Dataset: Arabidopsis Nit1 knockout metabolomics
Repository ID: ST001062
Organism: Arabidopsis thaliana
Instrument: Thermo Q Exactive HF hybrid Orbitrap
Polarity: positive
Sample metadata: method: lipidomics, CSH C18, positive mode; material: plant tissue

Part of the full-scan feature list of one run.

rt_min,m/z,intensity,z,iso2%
0.06,149.0235,2.6e6,-,-
0.07,146.0635,3.3e5,-,-
0.09,149.0235,2.5e6,-,-
0.10,214.0993,6.5e5,-,-
0.15,149.0235,2.9e6,-,-
0.23,163.1330,1.4e6,-,-
0.26,149.0235,2.9e6,-,-
0.26,214.0741,4.6e5,-,-
0.31,163.1330,1.2e6,-,-
0.37,196.0463,3.4e6,-,-
0.37,380.0797,1.3e6,-,-
0.38,399.1223,3.9e6,1,-
0.38,149.0235,3.8e6,-,-
0.38,258.1103,2.8e6,-,-
0.38,210.0611,2.6e6,-,-
0.38,236.1677,2.5e6,-,-
0.38,400.1462,2.1e6,-,-
0.38,237.0693,1.7e6,-,-
0.38,166.0533,1.4e6,-,-
0.38,228.1076,1.3e6,-,-
0.38,238.0928,1.1e6,-,-
0.38,325.1135,9.4e5,-,-
0.38,127.0391,5.2e5,-,-
0.38,133.0608,4.5e5,-,-
0.38,138.1278,3.2e5,-,-
0.39,633.1216,2.9e6,1,-
0.39,194.0847,2.4e6,-,-
0.39,337.0897,2.3e6,-,-
0.39,282.1549,2.2e6,-,-
0.39,287.0551,1.8e6,-,-
0.39,570.2191,1.8e6,1,-
0.39,158.0813,1.6e6,-,-
0.39,185.0325,1.5e6,-,-
0.39,180.0868,1.4e6,-,-
0.39,326.1270,1.2e6,-,-
0.39,341.0872,1.2e6,-,-
0.39,224.0767,1.2e6,-,-
0.39,162.0551,1.2e6,-,-
0.39,363.0688,1.1e6,-,-
0.39,124.0395,9.3e5,-,-
0.39,175.0391,8.5e5,-,-
0.39,398.1669,8.0e5,-,-
0.39,159.0765,7.6e5,-,-
0.39,180.0690,7.5e5,-,-
0.39,305.1343,7.4e5,-,-
0.39,138.0551,7.2e5,-,-
0.39,561.1592,7.2e5,-,-
0.39,337.1607,6.9e5,-,-
0.39,256.1027,6.7e5,-,-
0.39,387.1289,6.6e5,-,-
0.39,193.1260,6.6e5,-,-
0.39,137.0599,6.0e5,-,-
0.39,340.0790,5.6e5,-,-
0.39,318.1549,5.5e5,-,-
0.39,600.2294,5.4e5,-,-
0.39,162.0762,5.4e5,-,-
0.39,346.1500,5.2e5,-,-
0.39,422.1658,4.6e5,-,-
0.39,188.0709,3.8e5,-,-
0.39,267.1229,3.7e5,-,-
0.39,342.1763,3.1e5,-,-
0.39,829.2327,3.6e6,1,-
0.39,591.1482,3.6e6,1,-
0.39,332.1343,3.6e6,-,-
0.39,409.1109,3.5e6,1,-
0.39,230.9905,3.3e6,-,-
0.39,219.0268,3.2e6,-,-
0.39,249.0373,2.7e6,-,-
0.39,291.0843,2.4e6,-,-
0.39,302.1348,2.0e6,1,-
0.39,136.0792,1.8e6,-,-
0.39,441.1371,1.8e6,-,-
0.39,610.2135,1.8e6,1,-
0.39,263.0167,1.7e6,-,-
0.39,307.0793,1.6e6,-,-
0.39,362.0640,1.6e6,-,-
0.39,337.0720,1.5e6,-,-
0.39,338.0640,1.5e6,-,-
0.39,146.0926,1.5e6,-,-
0.39,146.0602,1.4e6,-,-
0.39,373.0797,1.4e6,-,-
0.39,339.0846,1.3e6,-,-
0.39,448.1814,1.2e6,-,-
0.39,808.3030,1.1e6,-,-
0.39,601.1531,1.0e6,1,-
0.39,487.1927,8.7e5,-,-
0.39,615.1693,8.2e5,-,-
0.39,535.1807,7.9e5,-,-
0.39,341.0637,7.8e5,-,-
0.39,305.1003,7.4e5,-,-
0.39,538.2292,7.4e5,-,-
0.39,381.0942,7.4e5,-,-
0.39,540.2448,7.4e5,1,-
0.39,559.1584,7.4e5,-,-
0.39,136.0620,7.1e5,-,-
0.39,508.1223,6.9e5,1,-
0.39,141.0660,6.0e5,-,-
0.39,593.1857,5.1e5,-,-
0.39,561.1746,4.7e5,-,-
0.39,164.0741,3.9e5,-,-
0.39,266.1503,3.9e5,-,-
0.39,260.0535,3.7e5,-,-
0.39,395.0748,3.3e5,-,-
0.40,240.8663,4.0e6,-,-
0.40,341.8180,2.1e6,-,-
0.40,254.1614,1.8e6,-,-
0.40,121.0650,1.7e6,1,-
0.40,192.1420,1.4e6,-,-
0.40,364.0829,1.4e6,-,-
0.40,126.9990,1.1e6,-,-
0.40,325.8442,1.0e6,-,-
0.40,442.7697,9.4e5,-,-
0.40,351.1058,9.1e5,-,-
0.40,187.0570,8.8e5,-,-
0.40,145.0096,8.5e5,-,-
0.40,138.0915,8.3e5,-,-
0.40,186.0362,7.1e5,-,-
0.40,538.1326,7.1e5,-,-
0.40,517.9503,6.9e5,-,-
0.40,401.0245,6.6e5,-,-
0.40,150.1127,6.1e5,-,-
0.40,395.1318,5.7e5,-,-
0.40,209.0523,5.2e5,-,-
0.40,526.0368,5.2e5,-,-
0.40,188.0770,4.2e5,-,-
0.40,249.0456,3.5e5,-,-
0.41,236.9050,3.8e6,-,-
0.41,290.8475,3.7e6,-,-
0.41,223.8762,3.2e6,-,-
0.41,170.0664,3.1e6,1,15
0.41,416.9988,2.7e6,-,-
0.41,141.9130,1.3e6,-,-
0.41,122.9246,1.2e6,-,-
0.41,307.1768,1.2e6,-,-
0.41,173.1399,1.1e6,-,-
0.41,238.9028,1.1e6,-,-
0.41,337.8567,1.0e6,-,-
0.41,145.1449,9.7e5,-,-
0.41,152.0360,8.8e5,-,-
0.41,132.1264,7.6e5,-,-
0.41,393.1349,7.2e5,-,-
0.41,222.9883,7.0e5,-,-
0.41,160.1082,5.7e5,-,-
0.41,201.0890,5.7e5,-,-
0.41,241.1549,4.6e5,-,-
0.41,291.1817,4.2e5,-,-
0.41,169.0460,4.1e5,-,-
0.41,234.1255,1.1e6,-,-
0.41,188.1760,9.3e5,-,-
0.41,252.8827,8.9e5,-,-
0.41,150.0776,8.9e5,-,-
0.41,156.0422,8.1e5,-,-
0.41,189.1599,7.4e5,-,-
0.41,132.1020,7.2e5,-,-
0.41,236.1406,3.8e5,-,-
0.41,265.0156,3.8e5,-,-
0.41,179.1181,3.7e5,-,-
0.41,202.0301,3.6e5,-,-
0.41,129.1024,3.4e5,-,-
0.42,184.0196,4.0e6,1,-
0.42,166.0865,2.6e6,1,-
0.42,233.0793,1.2e6,-,-
0.42,189.0526,1.2e6,-,-
0.42,139.0504,1.1e6,-,-
0.42,335.1105,7.4e5,-,-
0.42,148.1141,6.7e5,-,-
0.42,142.9766,6.4e5,-,-
0.42,239.1491,4.7e5,-,-
0.42,168.9212,3.6e5,-,-
0.42,121.0398,3.4e5,-,-
0.42,258.0744,3.2e5,-,-
0.42,273.0372,3.1e5,-,-
0.43,125.9864,3.7e6,-,-
0.43,229.0377,1.4e6,-,-
0.43,245.0060,1.3e6,-,-
0.43,195.1230,8.6e5,-,-
0.43,184.0033,8.4e5,-,-
0.43,170.0814,5.8e5,-,-
0.43,275.0432,5.7e5,-,-
0.43,129.0374,4.8e5,-,-
0.44,167.0130,3.1e6,-,-
0.44,130.0653,2.0e6,1,-
0.44,200.0740,1.2e6,-,-
0.44,186.0441,5.6e5,-,-
0.44,145.0174,4.0e5,-,-
0.44,143.9970,3.6e5,-,-
0.44,259.0483,2.1e6,-,-
0.44,323.0895,1.8e6,-,-
0.44,387.1420,8.7e5,-,-
0.44,432.1870,5.3e5,-,-
0.44,323.0532,4.6e5,-,-
0.44,150.0552,4.4e5,-,-
0.44,168.0657,3.9e5,-,-
0.44,173.0577,3.7e5,-,-
0.44,397.1264,3.4e5,-,-
0.45,559.2888,3.4e6,1,-
0.45,409.1629,2.9e6,1,-
0.45,221.0923,2.2e6,-,-
0.45,319.1156,2.1e6,1,-
0.45,404.2283,2.0e6,1,-
